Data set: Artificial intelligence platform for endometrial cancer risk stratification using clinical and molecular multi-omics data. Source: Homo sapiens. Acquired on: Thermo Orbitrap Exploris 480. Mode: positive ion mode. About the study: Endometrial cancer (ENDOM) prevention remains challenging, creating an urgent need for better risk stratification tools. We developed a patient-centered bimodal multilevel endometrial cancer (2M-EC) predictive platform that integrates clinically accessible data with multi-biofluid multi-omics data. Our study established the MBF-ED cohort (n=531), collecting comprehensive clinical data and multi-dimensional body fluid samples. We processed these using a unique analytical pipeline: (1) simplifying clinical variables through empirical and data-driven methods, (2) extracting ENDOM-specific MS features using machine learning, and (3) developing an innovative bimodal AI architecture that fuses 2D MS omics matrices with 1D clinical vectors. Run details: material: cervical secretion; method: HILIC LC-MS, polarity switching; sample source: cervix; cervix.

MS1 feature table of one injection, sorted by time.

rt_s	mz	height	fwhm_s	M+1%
199	145.076	4.8e5	35	-
199	238.108	4.5e5	9	-
199	167.070	3.7e5	9	-
199	82.053	3.7e5	44	-
199	227.029	3.4e5	9	-
199	98.071	3.1e5	28	-
199	86.097	1.7e6	5	-
199	105.070	1.7e6	11	-
199	752.482	1.2e6	8	72
199	308.243	1.2e6	20	-
199	503.261	5.7e5	5	-
199	234.170	5.4e5	15	-
199	465.317	4.2e5	12	-
199	529.274	3.6e5	4	-
200	72.081	2.0e6	7	-
200	352.269	1.3e6	15	20
200	290.208	9.0e5	11	-
200	341.268	5.5e5	7	-
200	525.243	4.9e5	6	-
200	412.342	4.8e5	5	-
200	361.074	4.5e5	17	-
200	185.129	3.4e5	8	-
200	219.080	3.3e5	5	-
201	701.559	3.4e6	3	44
201	703.574	1.7e6	3	45
201	511.829	1.1e6	13	-
201	723.542	9.0e5	3	53
201	422.326	7.0e5	7	-
201	236.126	5.8e5	8	-
201	502.815	5.5e5	9	55
201	522.676	5.2e5	15	-
201	155.082	5.2e5	9	-
201	128.071	5.0e5	9	-
201	362.151	4.8e5	43	-
201	783.533	4.4e5	6	-
201	109.076	4.3e5	11	-
201	247.094	4.1e5	36	-
201	739.515	4.0e5	3	-
201	461.284	3.9e5	9	-
201	168.138	3.3e5	9	-
201	398.327	3.5e6	7	28
201	325.093	9.3e5	10	-
201	604.527	5.7e5	6	-
201	775.498	4.6e5	11	-
201	318.300	4.3e5	9	-
202	72.081	2.4e6	6	-
202	309.119	1.3e6	10	-
202	224.030	7.8e5	9	-
202	811.669	6.8e5	5	42
202	1004.622	3.9e5	10	-
202	118.065	3.7e5	28	-
202	240.004	3.6e5	6	-
203	155.054	9.3e5	9	-
203	675.544	7.4e5	3	-
203	185.963	5.2e5	6	-
203	511.328	2.3e6	10	-
203	303.174	2.3e6	6	17
203	386.327	2.2e6	6	24
203	774.494	9.0e5	9	93
203	520.376	6.5e5	4	-
203	256.049	6.1e5	8	-
203	186.113	5.6e5	11	-
203	673.528	4.2e5	3	-
204	344.280	2.8e6	3	18
204	166.086	1.7e6	9	13
204	318.181	1.2e6	13	-
204	394.295	1.2e6	6	32
204	396.311	9.6e5	5	27
204	323.138	8.5e5	5	-
204	188.054	7.8e5	8	-
204	269.150	6.0e5	9	-
204	291.155	5.1e5	9	-
204	414.270	4.0e5	15	-
204	325.156	3.9e5	7	-
204	376.085	3.7e5	22	-
204	518.361	3.4e5	3	-
204	289.150	3.2e5	11	-
205	909.547	1.4e6	5	51
205	374.212	1.1e6	7	-
205	141.999	9.2e5	7	-
205	159.077	7.4e5	25	-
205	626.523	4.9e5	4	-
205	287.137	4.4e5	9	-
205	925.520	4.4e5	5	79
205	523.010	4.3e5	7	-
205	150.128	4.2e5	9	-
205	270.018	4.1e5	6	-
205	392.280	4.1e5	5	-
205	298.097	3.9e5	27	-
205	521.112	3.9e5	24	-
205	931.527	3.7e5	3	-
205	271.093	3.5e5	8	-
205	784.961	3.3e5	3	-
205	412.160	3.2e5	4	-
205	232.062	4.4e6	7	8
205	126.066	2.7e6	10	-
205	248.036	2.5e6	6	-
205	86.097	2.4e6	7	-
205	358.295	2.4e6	5	18
205	123.055	1.8e6	25	-
205	184.133	9.3e5	7	-
205	224.126	6.6e5	8	-
205	312.131	6.2e5	6	-
205	123.989	5.7e5	7	-
205	350.086	5.4e5	7	-
205	254.044	5.3e5	5	-
205	204.029	5.3e5	7	-
205	356.280	4.9e5	7	-
205	128.082	3.9e5	31	-
205	226.012	3.4e5	5	-
205	239.149	3.3e5	82	-
205	102.091	3.2e5	28	-
205	365.135	3.1e5	12	-
206	182.048	3.0e6	7	-
206	533.341	3.0e6	7	50
206	370.295	2.7e6	6	22
206	180.088	1.7e6	7	-
206	492.345	9.3e5	3	-
206	104.992	7.8e5	25	-
206	729.590	6.7e5	5	-
206	218.093	6.4e5	37	-
206	307.106	3.8e5	8	-
206	215.139	3.5e5	9	-
207	296.215	2.9e6	10	-
207	480.345	2.8e6	3	-
207	599.504	1.3e6	4	-
207	537.017	9.6e5	7	81
207	881.515	5.6e5	4	-
207	562.423	4.4e5	7	-
207	104.053	3.7e5	7	-
207	150.006	3.5e5	9	-
207	536.407	3.5e5	8	-
207	543.806	3.5e5	11	-
207	703.574	3.5e6	5	44
207	368.280	2.4e6	5	29
207	723.541	2.0e6	5	37
207	208.170	1.9e6	147	-
207	474.300	1.5e6	9	30
207	796.508	1.4e6	7	66
207	725.557	9.8e5	5	35
207	739.515	7.5e5	5	58
207	365.205	6.9e5	11	-
207	490.330	6.9e5	4	-
207	524.827	6.1e5	7	-
207	496.282	5.3e5	7	-
207	510.293	3.9e5	3	-
207	512.256	3.2e5	6	-
208	294.228	2.8e6	11	15
208	488.311	1.4e6	3	-
208	223.094	8.3e5	7	-
208	548.408	7.4e5	5	-
208	741.530	4.6e5	4	-
208	546.841	4.4e5	8	-
208	689.559	4.1e5	5	-
208	593.428	3.9e5	9	-
208	334.112	3.8e5	7	-
208	113.071	3.3e5	45	-
209	329.150	3.6e6	11	20
209	113.054	2.6e6	9	-
209	588.410	2.3e6	9	36
209	555.354	2.3e6	13	-
209	134.032	2.1e6	10	-
209	551.692	1.0e6	9	-
209	113.048	6.0e5	7	-
209	546.392	4.9e5	6	-
209	556.238	4.6e5	7	-
209	251.205	4.2e5	13	-
209	225.110	3.6e5	7	-
209	464.314	2.0e6	4	-
209	818.521	1.4e6	7	67
209	675.543	1.3e6	5	44
209	673.527	5.8e5	5	-
209	233.059	5.2e5	7	-
209	552.362	4.1e5	13	-
209	136.076	3.9e5	10	-
209	343.223	3.3e5	7	-
210	296.716	1.2e6	10	27
210	520.375	8.3e5	5	-
210	604.384	4.6e5	9	-
210	330.239	3.7e5	8	-
210	202.969	3.2e5	16	-
210	542.359	3.1e5	3	-
211	132.102	1.8e6	3	-
211	550.386	1.3e6	4	-
211	569.343	6.1e5	3	-
211	697.525	3.2e5	4	-
211	342.264	3.0e6	5	16
211	250.202	2.9e6	12	-
211	592.425	2.0e6	10	-
211	651.534	1.7e6	6	49
211	555.855	1.5e6	10	35
211	566.702	9.9e5	7	-
211	531.344	9.2e5	12	-
211	552.027	8.5e5	11	-
211	236.033	8.2e5	5	-
211	371.273	7.8e5	15	-
211	858.523	7.0e5	7	-
211	494.360	7.0e5	7	-
211	564.439	6.8e5	3	-
211	181.072	5.2e5	9	-
